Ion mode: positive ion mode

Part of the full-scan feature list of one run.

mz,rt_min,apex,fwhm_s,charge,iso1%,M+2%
103.963,17.29,1.6e1,7,-,-,-
229.133,17.30,3.5e1,17,-,-,-
215.119,17.30,3.3e1,12,-,-,-
616.419,17.30,2.8e1,4,-,-,-
197.974,17.30,2.1e1,3,-,-,-
741.795,17.30,1.8e1,4,-,-,-
443.295,17.31,4.6e1,6,-,-,-
556.536,17.31,3.9e1,3,-,-,-
422.310,17.31,3.1e1,7,-,-,-
639.497,17.31,2.6e1,5,-,-,-
752.659,17.31,2.3e1,7,-,-,-
769.629,17.31,1.3e1,4,-,-,-
561.473,17.32,4.8e1,6,-,-,-
665.627,17.32,4.4e1,3,-,-,-
518.426,17.32,3.1e1,5,-,-,-
478.398,17.32,2.0e1,5,-,-,-
186.141,17.32,1.7e1,6,-,-,-
716.639,17.33,4.9e1,6,-,-,-
587.476,17.33,4.6e1,3,-,-,-
519.425,17.33,2.6e1,11,-,-,-
673.841,17.33,1.9e1,4,-,-,-
635.563,17.34,7.2e1,8,-,-,-
674.580,17.34,7.1e1,4,-,-,-
540.511,17.34,6.6e1,8,-,-,-
581.531,17.34,6.3e1,4,-,-,-
686.597,17.34,5.5e1,5,-,-,-
657.552,17.34,5.0e1,6,-,-,-
510.466,17.34,4.5e1,16,-,-,-
304.959,17.34,3.0e1,12,-,-,-
528.499,17.34,2.7e1,5,-,-,-
147.929,17.34,1.1e1,7,-,-,-
642.537,17.34,6.2e1,3,-,-,-
524.472,17.34,5.4e1,4,-,-,-
413.250,17.34,5.3e1,5,-,-,-
570.541,17.34,4.1e1,11,-,-,-
811.654,17.34,1.6e1,4,-,-,-
870.702,17.34,1.6e1,5,-,-,-
572.465,17.35,4.7e1,8,-,-,-
647.569,17.36,7.2e1,15,-,-,-
567.524,17.36,6.3e1,8,-,-,-
